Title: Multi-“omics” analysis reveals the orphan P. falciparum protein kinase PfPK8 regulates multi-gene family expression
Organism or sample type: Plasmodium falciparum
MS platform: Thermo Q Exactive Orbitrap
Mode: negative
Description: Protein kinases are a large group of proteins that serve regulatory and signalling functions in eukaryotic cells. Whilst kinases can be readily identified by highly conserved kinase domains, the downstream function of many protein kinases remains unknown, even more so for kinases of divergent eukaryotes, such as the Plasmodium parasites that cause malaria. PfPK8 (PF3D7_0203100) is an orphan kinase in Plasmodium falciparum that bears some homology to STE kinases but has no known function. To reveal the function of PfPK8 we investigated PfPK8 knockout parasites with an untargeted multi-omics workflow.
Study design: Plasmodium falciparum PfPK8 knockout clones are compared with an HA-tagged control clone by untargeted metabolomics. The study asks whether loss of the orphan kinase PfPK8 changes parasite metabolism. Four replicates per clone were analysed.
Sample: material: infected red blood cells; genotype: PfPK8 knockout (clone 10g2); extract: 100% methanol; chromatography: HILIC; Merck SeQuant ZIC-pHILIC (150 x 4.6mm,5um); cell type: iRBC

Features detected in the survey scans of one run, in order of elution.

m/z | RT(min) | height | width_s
547.317 | 9.26 | 1.0e5 | 7
93.973 | 9.26 | 7.4e4 | 7
160.062 | 9.26 | 5.8e4 | 21
89.018 | 9.28 | 2.2e5 | 8
251.070 | 9.28 | 1.4e5 | 23
112.978 | 9.28 | 1.4e5 | 11
499.170 | 9.28 | 1.0e5 | 23
298.190 | 9.28 | 7.9e4 | 7
214.833 | 9.29 | 6.4e4 | 19
650.319 | 9.31 | 1.0e5 | 23
87.045 | 9.31 | 7.7e4 | 5
491.229 | 9.31 | 6.4e4 | 11
238.068 | 9.32 | 1.0e5 | 8
275.047 | 9.34 | 1.7e5 | 61
328.045 | 9.34 | 9.8e4 | 13
296.137 | 9.34 | 9.3e4 | 11
203.104 | 9.34 | 9.3e4 | 13
608.334 | 9.34 | 5.9e4 | 11
112.998 | 9.34 | 5.3e4 | 7
237.131 | 9.36 | 3.7e5 | 11
471.262 | 9.36 | 6.9e4 | 10
93.973 | 9.37 | 8.9e4 | 11
239.140 | 9.37 | 6.5e4 | 11
112.994 | 9.39 | 1.3e5 | 7
918.600 | 9.39 | 6.8e4 | 14
412.220 | 9.41 | 2.5e5 | 24
205.606 | 9.41 | 9.8e4 | 13
89.031 | 9.41 | 7.7e4 | 12
200.173 | 9.42 | 7.3e4 | 8
260.076 | 9.42 | 7.0e4 | 14
253.131 | 9.44 | 1.1e5 | 24
147.030 | 9.45 | 6.2e4 | 30
513.146 | 9.47 | 2.0e5 | 92
217.083 | 9.47 | 1.9e5 | 24
237.187 | 9.47 | 7.7e4 | 10
173.082 | 9.47 | 6.5e4 | 15
332.146 | 9.48 | 1.5e5 | 125
94.980 | 9.50 | 1.9e5 | 131
301.087 | 9.50 | 1.1e5 | 16
475.118 | 9.52 | 9.9e4 | 8
239.061 | 9.52 | 7.8e4 | 9
848.602 | 9.53 | 7.4e4 | 8
112.994 | 9.55 | 1.3e5 | 9
237.181 | 9.55 | 5.9e4 | 4
93.973 | 9.56 | 1.1e5 | 8
98.967 | 9.58 | 7.3e4 | 12
455.182 | 9.59 | 1.2e5 | 26
244.130 | 9.61 | 1.4e5 | 23
741.507 | 9.61 | 4.8e4 | 5
237.045 | 9.63 | 2.8e5 | 13
134.047 | 9.63 | 1.1e5 | 12
294.178 | 9.63 | 8.7e4 | 21
223.083 | 9.63 | 4.8e4 | 17
341.183 | 9.67 | 4.3e5 | 22
93.973 | 9.67 | 1.2e5 | 7
495.250 | 9.67 | 8.7e4 | 9
692.431 | 9.67 | 8.7e4 | 20
610.321 | 9.67 | 8.0e4 | 15
185.106 | 9.69 | 2.0e5 | 32
241.091 | 9.69 | 7.2e4 | 14
131.091 | 9.70 | 1.3e5 | 6
702.512 | 9.70 | 7.1e4 | 7
237.138 | 9.73 | 3.7e5 | 7
237.038 | 9.73 | 1.3e5 | 11
259.129 | 9.73 | 1.1e5 | 27
201.114 | 9.73 | 1.1e5 | 7
93.973 | 9.73 | 9.8e4 | 4
297.243 | 9.73 | 7.6e4 | 8
342.187 | 9.75 | 1.1e5 | 9
236.995 | 9.75 | 9.6e4 | 25
453.335 | 9.75 | 9.3e4 | 5
609.318 | 9.77 | 2.0e5 | 46
579.282 | 9.77 | 1.7e5 | 17
810.529 | 9.77 | 8.9e4 | 7
873.670 | 9.77 | 4.8e4 | 10
255.247 | 9.77 | 4.8e4 | 35
499.170 | 9.78 | 1.3e5 | 5
475.262 | 9.78 | 1.2e5 | 9
741.507 | 9.78 | 8.1e4 | 5
155.010 | 9.80 | 1.9e5 | 16
372.222 | 9.80 | 1.5e5 | 31
112.979 | 9.80 | 9.9e4 | 12
475.164 | 9.81 | 1.6e5 | 15
555.224 | 9.83 | 7.7e4 | 22
242.139 | 9.83 | 7.2e4 | 12
570.245 | 9.83 | 6.5e4 | 5
297.048 | 9.83 | 5.6e4 | 17
119.050 | 9.84 | 8.3e4 | 10
481.161 | 9.88 | 3.3e5 | 10
317.126 | 9.88 | 2.4e5 | 23
357.089 | 9.88 | 1.1e5 | 7
152.018 | 9.88 | 7.4e4 | 30
463.259 | 9.88 | 7.2e4 | 37
105.936 | 9.89 | 8.9e4 | 9
269.249 | 9.91 | 8.1e4 | 14
214.145 | 9.91 | 7.9e4 | 25
88.040 | 9.91 | 7.3e4 | 9
111.020 | 9.92 | 3.8e5 | 810
239.061 | 9.92 | 1.0e5 | 9
128.025 | 9.92 | 9.7e4 | 8
810.530 | 9.92 | 7.2e4 | 6
441.167 | 9.92 | 6.9e4 | 9
187.097 | 9.97 | 9.0e4 | 9
485.192 | 9.98 | 4.3e5 | 24
93.973 | 9.98 | 1.4e5 | 10
861.551 | 9.98 | 1.3e5 | 15
637.349 | 9.98 | 7.2e4 | 42
366.134 | 9.98 | 6.5e4 | 16
247.093 | 10.00 | 4.4e5 | 22
157.051 | 10.00 | 7.4e4 | 7
873.671 | 10.00 | 7.2e4 | 24
193.050 | 10.00 | 7.0e4 | 11
103.015 | 10.02 | 9.9e4 | 8
737.268 | 10.02 | 7.7e4 | 6
112.994 | 10.03 | 1.3e5 | 8
489.304 | 10.03 | 1.2e5 | 33
128.046 | 10.03 | 1.1e5 | 13
112.979 | 10.03 | 9.9e4 | 5
692.432 | 10.03 | 8.4e4 | 8
702.513 | 10.03 | 6.8e4 | 17
214.832 | 10.03 | 6.7e4 | 11
93.973 | 10.06 | 1.1e5 | 6
143.071 | 10.08 | 1.0e5 | 10
325.151 | 10.08 | 6.8e4 | 7
164.035 | 10.09 | 2.8e5 | 74
103.999 | 10.09 | 1.0e5 | 17
239.061 | 10.09 | 9.1e4 | 8
161.046 | 10.09 | 8.0e4 | 16
308.125 | 10.11 | 1.0e5 | 11
736.274 | 10.11 | 8.9e4 | 9
570.245 | 10.11 | 6.9e4 | 10
245.115 | 10.11 | 5.5e4 | 21
93.973 | 10.13 | 1.1e5 | 8
364.820 | 10.13 | 1.1e5 | 16
327.167 | 10.13 | 8.8e4 | 8
471.177 | 10.13 | 7.5e4 | 14
373.129 | 10.14 | 3.2e5 | 10
607.350 | 10.14 | 8.6e4 | 6
475.118 | 10.17 | 1.4e5 | 8
112.977 | 10.17 | 1.3e5 | 5
238.126 | 10.17 | 9.7e4 | 11
335.069 | 10.17 | 8.0e4 | 23
311.169 | 10.17 | 7.7e4 | 13
495.250 | 10.19 | 7.0e4 | 16
128.041 | 10.19 | 5.7e4 | 8
548.235 | 10.21 | 1.2e5 | 14
185.082 | 10.21 | 7.8e4 | 15
260.077 | 10.21 | 7.6e4 | 9
159.066 | 10.22 | 1.1e5 | 16
475.263 | 10.22 | 9.7e4 | 7
298.190 | 10.22 | 8.5e4 | 28
1096.476 | 10.22 | 6.1e4 | 7
100.985 | 10.24 | 1.4e5 | 10
237.038 | 10.24 | 1.1e5 | 12
419.171 | 10.24 | 7.9e4 | 14
236.992 | 10.24 | 7.0e4 | 6
91.022 | 10.25 | 8.7e4 | 21
213.186 | 10.25 | 8.0e4 | 14
735.270 | 10.27 | 2.5e5 | 72
91.040 | 10.27 | 1.2e5 | 10
230.115 | 10.27 | 6.9e4 | 9
144.030 | 10.28 | 3.7e5 | 19
623.334 | 10.28 | 2.0e5 | 93
547.734 | 10.28 | 1.9e5 | 16
112.977 | 10.28 | 1.2e5 | 6
93.973 | 10.28 | 1.2e5 | 5
393.769 | 10.28 | 8.4e4 | 8
382.129 | 10.28 | 8.0e4 | 9
132.868 | 10.31 | 7.9e4 | 11
126.020 | 10.33 | 1.3e5 | 22
865.574 | 10.34 | 9.3e4 | 8
147.030 | 10.36 | 6.7e4 | 18
131.091 | 10.39 | 1.1e5 | 21
952.391 | 10.41 | 3.6e5 | 30
475.119 | 10.42 | 3.5e5 | 7
158.082 | 10.42 | 6.3e4 | 12
203.067 | 10.44 | 1.7e5 | 7
171.103 | 10.44 | 1.4e5 | 12
1191.487 | 10.45 | 2.1e5 | 11
1189.988 | 10.45 | 1.7e5 | 16
241.091 | 10.47 | 1.1e5 | 23
118.799 | 10.49 | 5.2e4 | 23
953.388 | 10.50 | 3.2e5 | 14
441.166 | 10.50 | 3.0e5 | 16
384.144 | 10.50 | 1.9e5 | 9
125.900 | 10.52 | 2.6e5 | 110
208.096 | 10.52 | 9.2e4 | 21
691.431 | 10.53 | 2.7e5 | 26
93.973 | 10.55 | 2.9e5 | 17
475.262 | 10.55 | 2.6e5 | 9
136.007 | 10.55 | 2.0e5 | 10
301.087 | 10.56 | 2.6e5 | 11
238.063 | 10.56 | 2.5e5 | 8
417.199 | 10.58 | 3.4e5 | 14
475.117 | 10.59 | 2.1e5 | 6
203.067 | 10.61 | 1.3e5 | 10
373.172 | 10.66 | 1.2e5 | 20
611.273 | 10.66 | 9.6e4 | 13
609.317 | 10.67 | 1.1e5 | 13
105.936 | 10.67 | 9.8e4 | 81
607.350 | 10.67 | 9.2e4 | 12
418.202 | 10.67 | 6.8e4 | 6
692.431 | 10.69 | 8.7e4 | 7
185.105 | 10.69 | 8.4e4 | 13
219.175 | 10.69 | 8.0e4 | 109
87.045 | 10.69 | 7.0e4 | 6
735.270 | 10.70 | 2.8e5 | 9
973.366 | 10.70 | 7.0e4 | 5
737.268 | 10.70 | 6.8e4 | 7
714.509 | 10.70 | 5.6e4 | 6
513.146 | 10.72 | 2.8e5 | 9
512.203 | 10.72 | 4.7e4 | 7
123.902 | 10.73 | 4.0e5 | 190
448.179 | 10.73 | 2.6e5 | 12
623.333 | 10.73 | 1.8e5 | 12
241.217 | 10.73 | 1.0e5 | 112
335.069 | 10.73 | 8.8e4 | 10
127.897 | 10.73 | 7.5e4 | 20
473.208 | 10.73 | 7.1e4 | 12
875.685 | 10.73 | 7.1e4 | 80
554.251 | 10.73 | 6.8e4 | 10
676.334 | 10.73 | 6.3e4 | 15
519.154 | 10.73 | 6.0e4 | 5
277.071 | 10.73 | 5.4e4 | 9
463.259 | 10.73 | 5.2e4 | 7
637.350 | 10.73 | 4.8e4 | 12
497.227 | 10.75 | 1.7e5 | 12
658.263 | 10.75 | 8.1e4 | 9
117.056 | 10.75 | 5.3e4 | 89
982.653 | 10.75 | 5.1e4 | 7
483.214 | 10.75 | 4.6e4 | 13
275.047 | 10.77 | 1.7e5 | 12
471.177 | 10.77 | 1.4e5 | 12
112.976 | 10.77 | 8.3e4 | 21
130.075 | 10.77 | 7.6e4 | 14
570.245 | 10.77 | 6.6e4 | 11
214.145 | 10.77 | 6.4e4 | 83
101.736 | 10.77 | 4.9e4 | 11
495.250 | 10.77 | 4.7e4 | 13
505.172 | 10.78 | 6.9e4 | 8
319.036 | 10.78 | 5.5e4 | 6
269.249 | 10.78 | 5.1e4 | 104
212.835 | 10.78 | 5.1e4 | 21
620.272 | 10.81 | 3.7e5 | 15
157.025 | 10.81 | 2.4e5 | 15
112.993 | 10.81 | 1.1e5 | 10
299.066 | 10.81 | 5.9e4 | 10
267.074 | 10.83 | 4.2e5 | 12
731.543 | 10.83 | 4.6e4 | 16
316.151 | 10.85 | 4.2e5 | 17
330.167 | 10.85 | 1.8e5 | 16
820.571 | 10.85 | 5.7e4 | 76
171.066 | 10.85 | 4.8e4 | 64
135.031 | 10.86 | 2.5e5 | 13
420.164 | 10.86 | 2.1e5 | 14
96.970 | 10.86 | 1.8e5 | 16
746.562 | 10.86 | 8.1e4 | 90
113.036 | 10.86 | 5.6e4 | 19
185.082 | 10.86 | 5.0e4 | 29
297.047 | 10.86 | 5.0e4 | 56
144.067 | 10.88 | 2.0e5 | 205
241.156 | 10.88 | 2.0e5 | 85
743.544 | 10.88 | 9.1e4 | 143
544.289 | 10.88 | 8.9e4 | 16
461.204 | 10.88 | 7.4e4 | 14
274.104 | 10.88 | 7.2e4 | 16
119.050 | 10.88 | 6.1e4 | 99
268.077 | 10.88 | 5.2e4 | 11
702.512 | 10.88 | 5.1e4 | 53
190.583 | 10.90 | 2.5e5 | 17
399.250 | 10.90 | 1.7e5 | 81
187.098 | 10.90 | 1.5e5 | 39
226.165 | 10.90 | 1.3e5 | 88
730.539 | 10.90 | 7.9e4 | 101
642.254 | 10.90 | 4.7e4 | 17
279.099 | 10.91 | 1.7e5 | 17
369.251 | 10.91 | 1.1e5 | 80
317.155 | 10.91 | 6.7e4 | 17
130.051 | 10.91 | 5.4e4 | 84
130.098 | 10.93 | 9.9e4 | 4
130.079 | 10.93 | 8.0e4 | 7
382.225 | 10.93 | 7.6e4 | 15
673.481 | 10.93 | 5.7e4 | 88
426.137 | 10.93 | 5.3e4 | 17
741.496 | 10.96 | 2.0e5 | 72
364.163 | 10.96 | 7.4e4 | 17
99.045 | 10.96 | 5.6e4 | 88
467.324 | 10.96 | 4.6e4 | 77
404.155 | 10.98 | 3.4e5 | 17
420.130 | 10.98 | 9.3e4 | 14
765.354 | 10.98 | 5.9e4 | 14
211.145 | 10.98 | 5.5e4 | 88
873.671 | 10.98 | 4.6e4 | 81
112.975 | 10.99 | 6.9e4 | 10
389.167 | 10.99 | 6.8e4 | 18
701.514 | 10.99 | 6.6e4 | 92
135.945 | 10.99 | 5.9e4 | 99
130.098 | 10.99 | 5.2e4 | 12
112.994 | 11.01 | 1.2e5 | 16
810.528 | 11.01 | 8.8e4 | 83
718.532 | 11.03 | 9.8e4 | 106
229.156 | 11.05 | 6.4e4 | 83
766.539 | 11.05 | 5.5e4 | 49
159.077 | 11.06 | 2.8e5 | 14
112.994 | 11.06 | 1.4e5 | 4
219.099 | 11.08 | 1.7e5 | 31
516.331 | 11.09 | 5.4e4 | 64
218.080 | 11.09 | 4.6e4 | 16
679.503 | 11.11 | 8.0e4 | 80
102.056 | 11.11 | 4.7e4 | 98
101.024 | 11.13 | 6.4e4 | 91
152.996 | 11.13 | 5.5e4 | 21
227.104 | 11.14 | 1.3e5 | 18
115.004 | 11.14 | 5.1e4 | 35
678.500 | 11.16 | 3.2e5 | 82
293.114 | 11.16 | 1.3e5 | 18
103.015 | 11.16 | 8.0e4 | 98
103.999 | 11.16 | 4.7e4 | 88
189.088 | 11.18 | 3.1e5 | 17
96.970 | 11.18 | 2.1e5 | 22
213.161 | 11.18 | 1.6e5 | 90
396.189 | 11.18 | 1.2e5 | 18
193.072 | 11.18 | 9.5e4 | 87
160.949 | 11.18 | 8.0e4 | 83
267.096 | 11.18 | 5.5e4 | 15
165.570 | 11.19 | 1.7e5 | 16
112.977 | 11.19 | 1.4e5 | 18
314.136 | 11.19 | 7.1e4 | 15
570.243 | 11.19 | 4.8e4 | 14
296.136 | 11.21 | 2.5e5 | 16
354.129 | 11.21 | 2.0e5 | 16
784.150 | 11.21 | 2.0e5 | 17
112.996 | 11.23 | 6.9e4 | 9
116.929 | 11.23 | 5.6e4 | 82
334.151 | 11.24 | 5.7e4 | 20
112.975 | 11.26 | 5.8e4 | 13
168.050 | 11.28 | 7.0e4 | 83
193.051 | 11.28 | 5.2e4 | 95
143.083 | 11.29 | 1.8e5 | 86
423.152 | 11.29 | 9.3e4 | 15
376.116 | 11.29 | 6.8e4 | 15
242.078 | 11.29 | 6.3e4 | 15
130.077 | 11.31 | 8.5e4 | 12
130.098 | 11.33 | 5.9e4 | 9
130.074 | 11.33 | 5.0e4 | 7
513.210 | 11.34 | 3.7e5 | 16
91.022 | 11.34 | 5.7e4 | 96
143.035 | 11.34 | 5.3e4 | 95
672.336 | 11.38 | 7.1e4 | 16
269.076 | 11.39 | 8.7e4 | 17
207.075 | 11.41 | 1.1e5 | 17
216.107 | 11.42 | 2.6e5 | 18
637.429 | 11.44 | 6.2e4 | 16
251.065 | 11.44 | 5.7e4 | 15
302.136 | 11.46 | 6.8e4 | 30
185.075 | 11.46 | 5.7e4 | 14
112.998 | 11.46 | 5.7e4 | 6
215.081 | 11.46 | 4.7e4 | 7
260.089 | 11.47 | 2.8e5 | 15
667.440 | 11.47 | 9.0e4 | 18
893.609 | 11.47 | 8.6e4 | 16
171.078 | 11.49 | 1.6e5 | 20
469.205 | 11.49 | 8.7e4 | 17
255.110 | 11.49 | 6.6e4 | 20
224.056 | 11.49 | 5.0e4 | 15
353.158 | 11.51 | 2.2e5 | 14
185.112 | 11.51 | 1.4e5 | 109
112.994 | 11.51 | 1.3e5 | 11
299.086 | 11.51 | 6.9e4 | 21
148.044 | 11.54 | 4.5e5 | 13
653.331 | 11.56 | 1.0e5 | 22
112.977 | 11.59 | 1.0e5 | 12
225.065 | 11.61 | 2.7e5 | 16
444.210 | 11.61 | 2.6e5 | 17
534.197 | 11.61 | 1.2e5 | 13
414.170 | 11.61 | 7.1e4 | 17
241.038 | 11.64 | 8.4e4 | 15
177.041 | 11.64 | 8.1e4 | 30
152.018 | 11.71 | 9.0e4 | 56
122.968 | 11.71 | 7.1e4 | 75
245.114 | 11.72 | 3.6e5 | 18
116.960 | 11.72 | 1.4e5 | 83
496.216 | 11.72 | 8.8e4 | 16
389.167 | 11.72 | 7.9e4 | 19
473.311 | 11.72 | 4.6e4 | 67
149.046 | 11.74 | 9.8e4 | 30
206.047 | 11.76 | 5.9e4 | 78
202.083 | 11.76 | 5.5e4 | 15
216.099 | 11.77 | 1.0e5 | 17
297.132 | 11.77 | 6.8e4 | 13
577.772 | 11.77 | 5.7e4 | 12
892.406 | 11.79 | 2.0e5 | 13
446.200 | 11.79 | 7.2e4 | 13
275.068 | 11.79 | 4.7e4 | 14
427.179 | 11.81 | 6.2e4 | 14
384.845 | 11.81 | 4.6e4 | 14
253.086 | 11.82 | 4.5e5 | 19
112.977 | 11.82 | 1.2e5 | 9
445.699 | 11.84 | 1.3e5 | 15
296.797 | 11.84 | 1.3e5 | 11
